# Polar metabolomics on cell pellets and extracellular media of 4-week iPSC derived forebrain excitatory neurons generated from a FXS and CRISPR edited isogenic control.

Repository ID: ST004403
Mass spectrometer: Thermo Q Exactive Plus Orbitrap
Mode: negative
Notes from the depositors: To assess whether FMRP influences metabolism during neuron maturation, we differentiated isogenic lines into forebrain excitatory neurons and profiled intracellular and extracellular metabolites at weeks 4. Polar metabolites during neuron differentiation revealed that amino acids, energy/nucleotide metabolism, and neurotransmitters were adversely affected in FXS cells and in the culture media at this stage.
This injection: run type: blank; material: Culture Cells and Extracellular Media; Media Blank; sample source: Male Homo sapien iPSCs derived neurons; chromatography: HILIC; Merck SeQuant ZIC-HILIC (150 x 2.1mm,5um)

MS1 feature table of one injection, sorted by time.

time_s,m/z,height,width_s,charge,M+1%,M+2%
574,208.062,1.7e5,40,-,-,-
574,174.030,1.6e5,7,-,-,-
574,167.045,1.6e5,33,-,-,-
574,145.040,1.6e5,9,-,-,-
574,179.093,1.5e5,30,-,-,-
574,119.048,1.3e5,14,-,-,-
574,188.065,1.3e5,10,-,-,-
575,280.068,2.9e5,9,-,-,-
577,121.029,4.4e5,70,-,-,-
577,490.179,4.3e5,9,1,20,-
577,296.045,2.6e5,9,-,-,-
577,131.060,1.7e5,11,-,-,-
578,200.094,7.0e5,37,-,-,-
578,160.062,5.9e5,63,-,-,-
578,147.055,3.1e5,57,-,-,-
578,231.089,2.4e5,13,-,-,-
578,137.054,2.2e5,56,-,-,-
578,119.035,2.1e5,19,-,-,-
578,215.017,2.1e5,39,-,-,-
578,103.039,1.7e5,315,-,-,-
578,154.995,1.7e5,13,-,-,-
578,107.060,1.7e5,20,-,-,-
578,106.044,1.6e5,7,-,-,-
578,111.008,1.6e5,47,-,-,-
578,204.052,1.5e5,23,-,-,-
578,245.079,1.4e5,11,-,-,-
578,110.071,1.3e5,60,-,-,-
578,270.100,1.3e5,9,-,-,-
578,233.104,1.3e5,10,-,-,-
579,312.995,3.2e5,13,-,-,-
581,158.081,1.5e5,165,-,-,-
582,165.066,1.7e5,46,-,-,-
582,192.089,1.6e5,34,-,-,-
582,156.066,1.5e5,21,-,-,-
582,190.081,1.4e5,43,-,-,-
582,112.003,1.3e5,13,-,-,-
584,126.019,2.2e5,63,-,-,-
584,100.998,1.3e5,10,-,-,-
585,122.054,1.5e5,7,-,-,-
587,169.097,1.5e5,60,-,-,-
588,118.050,3.3e5,50,-,-,-
588,95.060,2.2e5,83,-,-,-
588,104.034,1.5e5,14,-,-,-
588,281.108,1.1e6,27,-,-,-
592,251.097,2.1e5,23,-,-,-
592,173.957,1.8e5,53,-,-,-
594,113.034,6.5e5,63,-,-,-
594,115.014,4.8e5,21,-,-,-
594,240.089,3.8e5,3,-,-,-
594,109.003,3.4e5,7,-,-,-
594,123.030,3.0e5,53,-,-,-
594,174.041,2.9e5,37,-,-,-
594,84.019,2.9e5,21,-,-,-
594,220.084,2.8e5,3,-,-,-
594,182.056,2.7e5,27,-,-,-
594,282.112,2.7e5,27,1,5,-
594,246.100,2.7e5,4,1,3,-
594,227.105,2.7e5,4,-,-,-
594,137.071,2.5e5,64,-,-,-
594,206.068,2.5e5,39,-,-,-
594,264.101,2.5e5,27,-,-,-
594,84.027,2.4e5,46,-,-,-
594,252.101,2.3e5,29,-,-,-
594,141.020,2.2e5,17,-,-,-
594,186.042,2.2e5,29,-,-,-
594,167.057,2.2e5,39,-,-,-
594,181.072,2.1e5,21,-,-,-
594,106.036,2.1e5,27,-,-,-
594,164.057,2.1e5,31,-,-,-
594,106.048,2.0e5,30,-,-,-
594,121.003,1.9e5,16,-,-,-
594,127.014,1.9e5,32,-,-,-
594,174.030,1.8e5,19,-,-,-
594,214.109,1.8e5,33,-,-,-
594,139.061,1.8e5,26,-,-,-
594,171.031,1.8e5,27,-,-,-
594,103.029,1.7e5,7,-,-,-
594,198.042,1.7e5,7,-,-,-
594,85.003,1.6e5,9,-,-,-
594,195.051,1.6e5,9,-,-,-
594,176.093,1.6e5,32,-,-,-
594,226.085,1.5e5,4,-,-,-
594,122.054,1.4e5,16,-,-,-
594,270.111,1.4e5,4,-,-,-
594,156.031,1.4e5,14,-,-,-
594,201.041,1.3e5,20,-,-,-
594,170.072,1.3e5,10,-,-,-
594,143.045,1.3e5,11,-,-,-
594,125.054,1.3e5,17,-,-,-
597,117.020,5.0e5,6,-,-,-
597,174.946,2.1e5,58,-,-,-
598,216.928,1.8e5,45,-,-,-
600,307.152,2.0e5,11,1,10,-
601,263.098,6.7e5,27,-,-,-
601,232.925,2.0e5,48,-,-,-
604,117.020,6.0e5,6,-,-,-
604,179.093,1.4e5,7,-,-,-
605,73.016,1.3e5,14,-,-,-
607,78.958,6.4e5,45,-,-,-
608,154.946,4.6e5,53,-,-,-
611,158.943,1.7e5,53,-,-,-
612,117.020,4.5e5,9,-,-,-
614,199.969,8.1e5,13,-,-,-
615,440.133,1.2e6,12,1,21,4
615,219.562,4.0e5,13,-,-,-
617,133.065,1.7e5,312,-,-,-
618,94.003,5.5e5,6,-,-,-
618,76.003,3.6e5,6,-,-,-
618,115.014,3.3e5,6,-,-,-
618,104.024,2.8e5,6,-,-,-
618,119.035,2.2e5,6,-,-,-
618,84.019,2.2e5,6,-,-,-
618,109.003,2.1e5,6,-,-,-
618,76.987,2.0e5,6,-,-,-
618,197.058,1.5e5,6,-,-,-
618,238.085,1.4e5,4,-,-,-
618,124.014,1.4e5,6,-,-,-
620,74.992,1.9e5,91,-,-,-
624,162.959,2.2e5,56,-,-,-
625,117.019,4.7e5,6,-,-,-
625,240.089,2.3e5,7,-,-,-
627,321.131,3.4e5,14,1,14,-
628,115.058,1.5e5,282,-,-,-
630,208.934,1.6e5,16,-,-,-
634,276.973,2.4e5,12,-,-,-
637,88.987,4.7e5,10,-,-,-
637,311.169,2.5e5,38,-,-,-
637,170.996,1.8e5,53,-,-,-
637,288.950,1.3e5,9,-,-,-
638,191.019,5.8e5,9,-,-,-
638,410.946,1.8e5,4,-,-,-
638,216.918,1.5e5,6,-,-,-
639,510.990,1.6e5,4,-,-,-
640,138.970,4.6e5,25,-,-,-
640,252.915,2.3e5,7,-,-,-
640,158.934,2.0e5,6,-,-,-
640,238.891,1.5e5,6,-,-,-
641,104.024,2.1e5,6,-,-,-
641,232.883,1.7e5,16,-,-,-
643,336.859,6.1e5,16,-,-,-
643,117.019,4.1e5,7,-,-,-
643,96.955,3.7e5,10,-,-,-
643,228.089,3.6e5,20,-,-,-
643,225.089,3.3e5,7,1,5,-
643,237.089,2.3e5,7,1,6,6
643,79.956,1.8e5,7,-,-,-
646,314.865,3.6e5,14,-,-,-
646,195.926,3.4e5,12,-,-,-
646,218.905,2.2e5,19,-,-,-
646,102.055,1.7e5,301,-,-,-
647,97.958,8.1e5,12,-,-,-
647,176.916,5.4e5,12,-,-,-
647,79.956,2.6e5,10,-,-,-
647,314.877,1.7e5,14,-,-,-
648,236.884,3.2e5,9,-,-,-
648,254.894,2.2e5,10,-,-,-
648,292.895,1.3e5,9,-,-,-
650,76.969,6.3e5,29,-,-,-
650,96.928,2.4e5,7,-,-,-
650,96.990,1.6e5,6,-,-,-
650,330.842,1.4e5,14,-,-,-
651,96.962,5.3e5,10,-,-,-
651,96.964,1.8e5,16,-,-,-
653,456.809,2.4e5,16,-,-,-
654,238.891,1.7e5,6,-,-,-
654,136.939,1.5e5,25,-,-,-
656,118.941,6.4e5,26,-,-,-
656,111.008,3.3e5,7,-,-,-
656,252.915,3.3e5,6,-,-,-
656,158.934,2.4e5,10,-,-,-
656,270.926,1.8e5,6,-,-,-
656,173.008,1.6e5,19,-,-,-
656,176.932,1.3e5,23,-,-,-
656,332.969,2.0e5,7,1,3,-
657,129.018,1.4e5,33,-,-,-
659,136.051,8.3e5,16,-,-,-
659,96.968,6.7e5,14,-,-,-
659,311.169,2.6e5,78,1,23,3
659,325.185,2.4e5,84,1,19,4
659,94.003,1.8e5,9,-,-,-
659,170.996,1.7e5,220,-,-,-
659,117.020,1.5e5,17,-,-,-
659,104.024,1.3e5,9,-,-,-
669,232.925,2.1e5,143,-,-,-
673,193.035,4.7e5,35,-,-,-
673,237.090,2.5e5,6,1,5,-
675,136.051,1.0e6,12,1,6,-
675,117.019,2.6e5,9,-,-,-
675,228.089,2.5e5,7,1,7,3
675,147.030,2.1e5,10,-,-,-
675,225.089,1.8e5,10,1,8,24
675,243.100,1.6e5,3,1,7,21
675,176.046,1.6e5,6,-,-,-
675,241.084,1.5e5,6,-,-,-
675,226.073,1.5e5,6,1,5,-
675,232.084,1.4e5,3,1,7,7
675,211.073,1.4e5,32,-,-,-
675,229.084,1.4e5,3,1,5,-
675,188.094,1.4e5,25,-,-,-
675,190.062,1.3e5,23,-,-,-
675,230.105,1.3e5,9,1,7,-
675,240.089,1.3e5,3,1,5,-
676,185.046,1.5e5,10,-,-,-
677,263.125,3.1e5,44,1,11,-
682,228.089,2.9e5,13,-,-,-
682,205.159,2.3e5,424,-,-,-
682,225.089,2.1e5,13,-,-,-
682,241.084,1.7e5,13,-,-,-
682,230.105,1.6e5,13,-,-,-
682,239.105,1.3e5,4,-,-,-
682,242.105,1.3e5,13,-,-,-
683,136.051,1.0e6,20,-,-,-
683,93.008,5.2e5,30,-,-,-
683,117.020,2.2e5,16,-,-,-
683,135.030,2.0e5,20,-,-,-
683,146.054,1.7e5,30,-,-,-
685,94.003,2.5e5,13,-,-,-
685,104.024,1.3e5,25,-,-,-
685,76.003,1.3e5,26,-,-,-
691,174.078,2.0e5,26,-,-,-
691,115.029,1.5e5,20,-,-,-
691,199.073,1.3e5,25,-,-,-
691,213.078,1.3e5,25,-,-,-
692,255.100,1.5e5,7,-,-,-
692,229.084,1.3e5,18,-,-,-
696,176.046,1.3e5,4,-,-,-
705,237.871,4.8e5,30,-,-,-
705,242.873,2.7e5,30,-,-,-
707,238.870,4.8e5,31,-,-,-
707,234.872,4.2e5,32,-,-,-
707,240.871,6.8e5,30,-,-,-
708,236.870,2.8e5,30,-,-,-
708,239.871,2.5e5,28,-,-,-
711,136.051,6.8e5,10,-,-,-
715,117.019,3.2e5,7,-,-,-
715,176.046,1.9e5,20,-,-,-
718,74.992,2.3e5,55,-,-,-
722,180.957,2.2e5,80,-,-,-
727,228.932,1.9e5,81,-,-,-
728,162.959,3.5e5,87,-,-,-
728,74.992,2.2e5,84,-,-,-
728,140.965,1.3e5,81,-,-,-
731,122.966,1.5e5,116,-,-,-
737,173.046,9.7e5,17,-,-,-
737,89.013,5.0e5,17,-,-,-
737,225.089,4.6e5,17,-,-,-
737,158.035,4.6e5,19,-,-,-
737,199.062,4.4e5,16,-,-,-
737,226.073,3.6e5,17,-,-,-
737,237.089,3.5e5,12,-,-,-
737,185.046,3.3e5,19,-,-,-
737,243.100,3.3e5,18,-,-,-
737,213.078,3.0e5,19,-,-,-
737,267.100,2.7e5,15,-,-,-
737,244.084,2.5e5,16,-,-,-
737,188.093,2.4e5,19,-,-,-
737,240.089,2.4e5,19,-,-,-
737,253.085,2.4e5,18,-,-,-
737,192.077,2.1e5,17,-,-,-
737,122.071,1.9e5,19,-,-,-
737,215.057,1.7e5,19,-,-,-
737,163.051,1.7e5,19,-,-,-
737,271.095,1.7e5,17,-,-,-
737,258.100,1.7e5,19,-,-,-
737,257.116,1.7e5,19,-,-,-
737,164.065,1.6e5,20,-,-,-
737,294.111,1.6e5,10,-,-,-
737,242.068,1.6e5,13,-,-,-
737,227.069,1.6e5,18,-,-,-
737,121.059,1.6e5,19,-,-,-
737,234.100,1.5e5,19,-,-,-
737,256.084,1.5e5,18,-,-,-
737,281.116,1.5e5,14,-,-,-
737,254.105,1.4e5,17,-,-,-
737,221.068,1.4e5,13,-,-,-
737,280.096,1.4e5,10,-,-,-
737,170.071,1.4e5,20,-,-,-
737,222.078,1.3e5,17,-,-,-
738,187.062,1.2e6,19,-,-,-
738,160.051,1.1e6,19,1,8,-
738,202.073,1.0e6,17,1,9,10
738,119.024,9.7e5,17,-,-,-
738,146.035,9.6e5,17,-,-,-
738,161.046,9.6e5,17,-,-,-
738,144.056,8.9e5,19,-,-,-
738,173.082,7.7e5,19,-,-,-
738,146.071,7.5e5,19,-,-,-
738,190.073,7.3e5,19,-,-,-
738,216.089,7.0e5,17,-,-,-
738,214.073,6.9e5,19,-,-,-
738,184.062,6.6e5,17,-,-,-
738,201.078,6.5e5,19,-,-,-
738,158.046,6.1e5,17,-,-,-
738,120.019,6.1e5,17,-,-,-
738,135.055,5.9e5,19,-,-,-
738,188.057,5.9e5,17,-,-,-
738,108.055,5.8e5,19,-,-,-
738,174.066,5.7e5,17,-,-,-
738,210.078,5.5e5,19,-,-,-
738,212.094,4.7e5,19,-,-,-
738,185.083,4.6e5,19,-,-,-
738,213.089,4.6e5,19,-,-,-
738,156.056,4.5e5,17,-,-,-
738,200.094,4.5e5,19,-,-,-
738,183.067,4.4e5,19,-,-,-
738,203.093,4.4e5,19,-,-,-
738,196.062,4.3e5,20,-,-,-
738,151.050,4.3e5,20,-,-,-
738,179.057,4.2e5,17,-,-,-
738,176.046,4.2e5,14,-,-,-
738,119.060,4.2e5,19,-,-,-
738,142.040,4.2e5,17,-,-,-
738,169.051,4.1e5,14,-,-,-
738,191.093,4.0e5,17,-,-,-
738,159.030,3.9e5,17,-,-,-
738,200.057,3.8e5,19,-,-,-
738,155.035,3.6e5,17,-,-,-
738,211.073,3.6e5,19,-,-,-
738,176.057,3.5e5,16,-,-,-
738,203.057,3.5e5,19,-,-,-
738,199.073,3.5e5,19,-,-,-
738,172.051,3.3e5,19,-,-,-
738,143.035,3.3e5,17,-,-,-
738,229.084,3.3e5,14,-,-,-
738,118.004,3.2e5,14,-,-,-
738,158.071,3.1e5,19,-,-,-
738,241.084,3.1e5,19,-,-,-
738,149.035,2.9e5,19,-,-,-
738,190.062,2.9e5,19,-,-,-
738,162.030,2.8e5,19,-,-,-
738,180.077,2.7e5,17,-,-,-
738,218.068,2.6e5,19,-,-,-
738,170.046,2.6e5,19,-,-,-
738,117.045,2.5e5,19,-,-,-
738,115.029,2.5e5,19,-,-,-
738,219.088,2.5e5,19,-,-,-
738,212.057,2.5e5,17,-,-,-
738,182.046,2.4e5,19,-,-,-
738,165.041,2.4e5,20,-,-,-
738,119.035,2.2e5,16,-,-,-
738,149.082,2.2e5,17,-,-,-
738,215.093,2.1e5,19,-,-,-
738,201.089,2.0e5,17,-,-,-
738,144.019,1.9e5,20,-,-,-
738,180.041,1.8e5,19,-,-,-
738,153.030,1.8e5,27,-,-,-
738,186.067,1.8e5,19,-,-,-
738,93.044,1.8e5,20,-,-,-
738,217.084,1.7e5,16,-,-,-
738,181.051,1.7e5,13,-,-,-
738,214.109,1.6e5,13,-,-,-
738,282.111,1.6e5,18,-,-,-
738,252.100,1.6e5,18,-,-,-
738,187.098,1.6e5,14,-,-,-
738,215.068,1.5e5,14,-,-,-
738,197.057,1.5e5,17,-,-,-
738,165.066,1.5e5,13,-,-,-
738,216.052,1.5e5,10,-,-,-
738,141.020,1.5e5,16,-,-,-
738,270.111,1.4e5,13,-,-,-
738,197.046,1.3e5,7,-,-,-
740,125.035,1.2e6,19,-,-,-
740,99.019,1.1e6,27,-,-,-
740,172.062,1.0e6,19,1,9,-
740,137.035,1.0e6,19,-,-,-
740,177.077,1.0e6,19,-,-,-
740,116.024,8.9e5,17,-,-,-
740,111.019,8.8e5,19,-,-,-
740,97.039,8.7e5,19,-,-,-
740,138.066,8.7e5,19,-,-,-
740,198.078,8.3e5,19,-,-,-
740,164.046,8.1e5,17,-,-,-
740,152.046,7.8e5,17,-,-,-
740,111.055,7.7e5,20,-,-,-
740,150.030,7.5e5,17,-,-,-
740,94.003,7.4e5,13,-,-,-
740,166.061,6.8e5,17,-,-,-
740,191.057,6.3e5,17,-,-,-
740,139.050,6.2e5,19,-,-,-
740,178.061,6.1e5,19,-,-,-
740,123.019,6.1e5,19,-,-,-
740,117.020,5.9e5,17,-,-,-
740,138.030,5.9e5,17,-,-,-
740,113.034,5.8e5,19,-,-,-
740,135.030,5.7e5,17,-,-,-
740,228.089,5.6e5,18,1,13,-
740,134.071,5.5e5,17,-,-,-
740,96.008,5.5e5,19,-,-,-
740,140.046,5.5e5,17,-,-,-
740,147.030,5.4e5,19,-,-,-
740,161.082,5.3e5,19,-,-,-
740,76.003,5.3e5,12,-,-,-
740,110.024,5.2e5,19,-,-,-
740,160.062,5.1e5,19,-,-,-
740,205.073,5.1e5,19,-,-,-
740,165.077,4.8e5,17,-,-,-
740,96.055,4.8e5,19,-,-,-
740,193.072,4.7e5,19,-,-,-
740,135.067,4.7e5,17,-,-,-
740,174.078,4.6e5,19,-,-,-
